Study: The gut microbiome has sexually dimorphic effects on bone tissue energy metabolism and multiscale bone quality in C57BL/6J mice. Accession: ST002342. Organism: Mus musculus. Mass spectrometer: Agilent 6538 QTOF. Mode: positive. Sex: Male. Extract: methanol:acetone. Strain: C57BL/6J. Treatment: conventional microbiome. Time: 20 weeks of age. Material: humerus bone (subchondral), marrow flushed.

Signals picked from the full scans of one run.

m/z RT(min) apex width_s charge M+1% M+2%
833.464 5.13 2.1e4 10 1 49 -
174.143 5.13 2.0e4 14 - - -
442.295 5.13 1.9e4 11 - - -
317.153 5.13 1.8e4 12 - - -
188.069 5.13 1.4e4 11 - - -
229.976 5.13 1.3e4 12 - - -
485.351 5.13 1.3e4 11 - - -
347.287 5.13 1.0e4 7 - - -
229.149 5.16 2.1e5 18 - - -
428.227 5.16 2.8e4 10 2 39 -
130.084 5.16 1.5e4 11 - - -
128.140 5.16 1.1e4 7 - - -
173.199 5.16 1.0e4 5 - - -
288.068 5.18 1.9e4 15 - - -
288.197 5.18 1.9e4 10 - - -
684.440 5.18 1.2e4 12 - - -
126.019 5.18 1.0e4 19 - - -
164.028 5.20 1.5e4 10 - - -
120.063 5.20 1.4e4 11 - - -
122.068 5.22 8.7e4 10 1 7 -
357.209 5.22 6.5e4 12 1 19 -
144.045 5.22 2.4e4 10 - - -
274.185 5.22 1.6e4 14 - - -
179.997 5.22 1.0e4 7 - - -
310.052 5.25 9.9e3 18 - - -
138.101 5.27 8.4e4 19 1 9 -
124.082 5.29 1.1e6 79 1 8 -
152.115 5.29 1.1e4 93 - - -
116.069 5.34 2.3e5 15 1 7 -
160.031 5.34 2.0e4 12 - - -
337.078 5.34 1.4e4 11 - - -
138.052 5.36 3.0e4 15 - - -
877.485 5.36 2.0e4 10 1 40 -
296.044 5.36 1.8e4 15 - - -
397.250 5.36 1.1e4 12 - - -
321.105 5.36 1.1e4 11 - - -
450.237 5.38 4.8e4 10 2 39 -
132.099 5.38 2.3e4 19 - - -
458.228 5.38 1.3e4 10 2 49 -
158.114 5.41 7.0e4 18 1 11 -
299.121 5.41 3.0e4 16 1 13 -
194.112 5.43 5.6e4 15 1 13 -
357.241 5.43 1.8e4 20 1 19 -
207.010 5.43 1.6e4 19 - - -
130.048 5.47 7.9e4 16 1 7 -
135.923 5.50 1.5e4 74 - - -
191.038 5.52 4.6e4 19 - - -
297.176 5.52 1.3e4 11 - - -
141.068 5.54 1.2e4 19 - - -
144.099 5.59 1.3e5 18 - - -
283.160 5.59 2.8e4 15 1 16 -
133.928 5.59 2.1e4 79 - - -
166.079 5.59 1.8e4 15 - - -
526.290 5.61 1.5e5 14 1 33 12
438.289 5.61 2.2e4 12 1 25 -
921.510 5.61 1.3e4 10 1 46 -
472.247 5.63 3.4e4 11 2 51 -
480.239 5.63 9.7e3 10 - - -
140.066 5.66 1.8e5 19 - - -
257.141 5.66 1.6e5 19 1 12 2
156.039 5.66 4.9e4 22 - - -
548.264 5.66 2.2e4 14 - - -
118.082 5.68 1.3e6 18 1 5 -
526.282 5.68 1.6e5 14 1 32 11
502.284 5.68 3.3e4 12 1 27 21
480.300 5.70 2.0e4 12 1 23 -
478.282 5.70 1.7e4 14 1 30 -
482.314 5.72 3.4e4 12 1 22 -
454.283 5.77 2.4e4 12 1 23 -
192.097 5.86 4.4e4 12 1 13 -
494.264 5.86 3.8e4 8 2 47 -
310.016 5.86 1.3e4 27 - - -
502.253 5.86 1.2e4 8 - - -
878.557 5.90 1.1e4 10 1 69 -
220.064 5.93 2.0e4 34 - - -
113.068 5.95 1.6e4 41 - - -
830.555 6.00 4.3e4 8 1 51 -
834.589 6.00 2.8e4 8 1 56 27
451.160 6.00 2.5e4 19 - - -
832.571 6.00 2.3e4 8 1 42 -
806.556 6.02 1.7e5 8 1 53 23
828.542 6.02 3.0e4 8 1 53 -
804.542 6.02 2.0e4 10 1 60 -
159.073 6.02 1.7e4 35 - - -
810.591 6.02 1.6e4 10 1 51 23
782.559 6.06 5.7e4 8 1 50 -
473.140 6.06 1.6e4 18 1 28 -
516.277 6.09 4.0e4 8 2 41 -
784.574 6.09 2.5e4 8 1 42 -
786.592 6.09 2.4e4 8 1 48 28
516.775 6.09 1.8e4 10 2 43 -
524.265 6.09 1.1e4 8 2 51 -
780.546 6.11 1.5e4 11 1 45 -
758.560 6.13 7.5e4 8 1 47 -
760.572 6.13 5.2e4 8 1 39 16
478.320 6.13 1.1e4 16 - - -
138.101 6.15 7.2e4 45 - - -
732.542 6.15 1.7e4 8 1 46 -
756.540 6.15 1.3e4 10 1 43 -
744.582 6.15 1.2e4 8 - - -
746.596 6.15 9.7e3 8 - - -
734.557 6.18 3.6e4 8 1 42 -
720.580 6.20 1.3e4 7 1 35 -
570.272 6.20 1.3e4 23 - - -
220.059 6.22 1.2e4 16 - - -
538.293 6.29 3.4e4 10 2 55 -
546.279 6.29 1.0e4 10 1 37 -
526.306 6.34 1.1e4 29 1 33 -
126.961 6.45 1.1e4 37 - - -
230.092 6.47 3.0e4 7 - - -
186.100 6.47 2.7e4 7 1 14 -
127.028 6.47 2.3e4 10 - - -
210.013 6.50 1.2e4 18 - - -
560.300 6.52 3.2e4 10 2 60 -
102.053 6.54 1.0e4 25 - - -
133.924 6.63 1.9e4 60 - - -
278.074 6.63 1.3e4 22 1 29 -
344.158 6.63 1.3e4 8 - - -
366.137 6.63 1.2e4 14 1 20 -
334.115 6.63 9.8e3 10 - - -
124.963 6.65 2.0e4 155 - - -
118.907 6.65 1.1e4 114 - - -
358.136 6.65 1.1e4 12 - - -
286.117 6.70 2.0e4 11 1 14 -
703.569 6.70 2.0e4 7 1 49 -
242.126 6.70 2.0e4 10 - - -
203.145 6.70 1.4e4 22 - - -
221.030 6.70 1.3e4 10 - - -
582.319 6.72 2.5e4 10 2 53 -
183.052 6.72 1.2e4 8 - - -
100.953 6.74 3.8e4 151 - - -
131.927 6.74 3.6e4 99 - - -
308.096 6.74 3.0e4 12 - - -
276.094 6.77 2.5e4 10 1 19 -
200.079 6.79 1.1e4 10 - - -
480.338 6.88 1.4e4 7 - - -
568.330 6.93 7.2e5 7 1 31 -
590.311 6.93 2.1e5 7 1 34 12
570.346 6.93 7.3e4 8 1 26 9
303.643 6.93 4.1e4 8 2 41 -
362.109 6.93 2.3e4 10 - - -
606.286 6.93 2.2e4 7 1 39 -
604.326 6.93 1.9e4 7 2 58 -
311.628 6.93 1.3e4 7 2 48 -
302.620 6.93 1.1e4 7 - - -
524.361 6.95 1.3e5 7 1 29 -
544.330 6.95 1.3e5 7 1 30 -
546.344 6.95 5.4e4 7 1 27 -
566.317 6.95 3.0e4 10 1 32 -
184.070 6.95 1.8e4 14 - - -
240.095 6.95 1.6e4 11 - - -
281.658 6.95 1.2e4 7 - - -
548.362 6.95 1.0e4 7 - - -
522.348 6.97 1.2e5 7 1 29 -
175.113 6.99 2.0e4 18 - - -
496.331 7.02 6.4e5 7 1 27 5
518.318 7.02 2.2e5 7 1 28 -
520.331 7.02 1.7e5 7 1 28 -
104.104 7.02 9.8e4 14 1 6 -
542.311 7.02 5.4e4 7 1 31 -
138.101 7.02 3.6e4 25 - - -
312.021 7.02 2.9e4 7 - - -
534.291 7.02 2.2e4 7 - - -
148.529 7.02 1.7e4 11 - - -
279.642 7.02 1.3e4 8 - - -
111.510 7.02 1.2e4 11 - - -
267.642 7.04 5.9e4 8 2 27 -
314.027 7.04 1.2e4 8 - - -
516.301 7.04 1.2e4 7 - - -
118.919 7.04 1.0e4 7 - - -
580.281 7.04 9.9e3 7 1 41 -
494.319 7.06 3.3e4 7 - - -
508.366 7.11 2.8e4 7 1 34 -
154.129 7.11 2.1e4 18 - - -
468.303 7.11 1.6e4 7 1 31 -
220.100 7.13 4.7e4 27 1 13 -
417.216 7.13 1.9e4 12 1 22 -
198.121 7.13 1.7e4 19 - - -
626.342 7.13 1.3e4 8 2 50 -
482.353 7.15 6.6e4 7 1 29 -
504.336 7.15 1.8e4 7 - - -
236.076 7.15 1.0e4 20 - - -
506.353 7.15 9.9e3 5 - - -
260.650 7.18 1.3e4 7 - - -
146.064 7.24 1.5e4 29 - - -
175.113 7.38 1.0e4 14 - - -
110.067 7.43 1.3e5 61 1 7 -
241.125 7.47 4.0e4 50 - - -
156.074 7.56 2.6e4 57 - - -
170.087 7.56 1.7e4 53 - - -
147.108 7.56 1.1e4 56 - - -
214.915 7.56 9.8e3 101 - - -
109.073 7.61 4.2e4 48 - - -
130.084 7.61 2.1e4 53 - - -
138.097 7.70 2.9e4 7 - - -
168.111 7.70 1.1e4 49 - - -
188.914 7.81 1.2e4 128 - - -
238.997 7.95 1.1e4 34 - - -
138.097 8.22 2.4e4 22 - - -
113.961 8.22 1.2e4 260 - - -
122.961 8.33 7.8e4 278 - - -
109.940 8.36 8.3e4 274 - - -
138.101 8.77 2.4e4 30 - - -
138.097 8.95 2.1e4 7 - - -
138.097 9.20 2.0e4 26 - - -
138.101 9.22 2.2e4 71 - - -
104.104 9.24 1.0e5 10 1 7 -
258.107 9.24 3.9e4 10 1 13 -
280.084 9.24 2.8e4 14 - - -
118.919 9.26 1.1e4 230 - - -
280.090 9.29 2.4e4 11 1 18 -
138.101 10.40 1.5e4 12 - - -
101.948 10.65 5.2e4 870 - - -
138.101 10.88 1.5e4 29 - - -
185.095 11.13 1.2e4 12 1 21 -
138.097 11.26 1.4e4 105 - - -
124.086 11.56 1.6e5 11 - - -
124.082 11.65 1.6e5 14 - - -
138.101 11.65 1.2e4 37 - - -
124.082 12.15 1.4e5 10 - - -
138.101 12.56 9.8e3 15 - - -
124.086 12.83 1.3e5 27 - - -
124.086 13.56 1.1e5 101 - - -
124.086 16.92 4.8e4 78 - - -
106.001 17.44 6.9e4 441 - - -
124.082 18.01 2.9e4 29 - - -
113.006 18.16 1.1e4 297 - - -
194.932 18.16 1.0e4 238 - - -
124.082 18.53 2.3e4 14 - - -
131.999 18.91 2.1e4 305 - - -
109.940 18.94 1.1e5 215 - - -
122.961 19.03 1.0e5 215 1 8 -
124.082 19.05 2.0e4 64 - - -
104.005 19.12 3.0e4 283 - - -
141.953 19.12 9.9e3 119 - - -
112.954 19.14 1.4e4 199 - - -
115.956 19.19 9.7e3 212 - - -
113.961 19.44 1.5e4 207 - - -
100.928 19.71 9.8e3 208 - - -
124.086 20.18 1.7e4 12 - - -
124.082 20.46 1.8e4 35 - - -
107.965 22.09 5.2e4 30 - - -
147.087 22.16 1.2e4 33 - - -
124.082 22.18 1.8e6 25 1 8 -
138.097 22.21 2.1e5 26 1 9 -
152.115 22.23 2.9e4 23 1 10 -
166.128 22.25 2.2e4 27 1 13 -
217.097 22.39 1.2e4 31 - - -
139.100 22.39 1.2e4 18 - - -
243.936 22.43 1.2e4 48 - - -
284.326 22.55 1.6e4 52 1 22 -
104.104 22.75 1.0e4 64 - - -
217.103 22.77 1.1e4 33 - - -
200.950 22.84 1.2e4 76 - - -
216.918 22.86 2.5e4 105 - - -
137.106 22.86 1.8e4 110 - - -
217.097 22.98 1.2e4 72 - - -
362.924 23.02 1.6e4 31 - - -
138.101 23.36 5.1e4 12 - - -
362.924 23.48 1.9e4 86 - - -
138.101 24.38 2.5e4 14 1 11 -
362.917 24.48 1.3e4 18 - - -
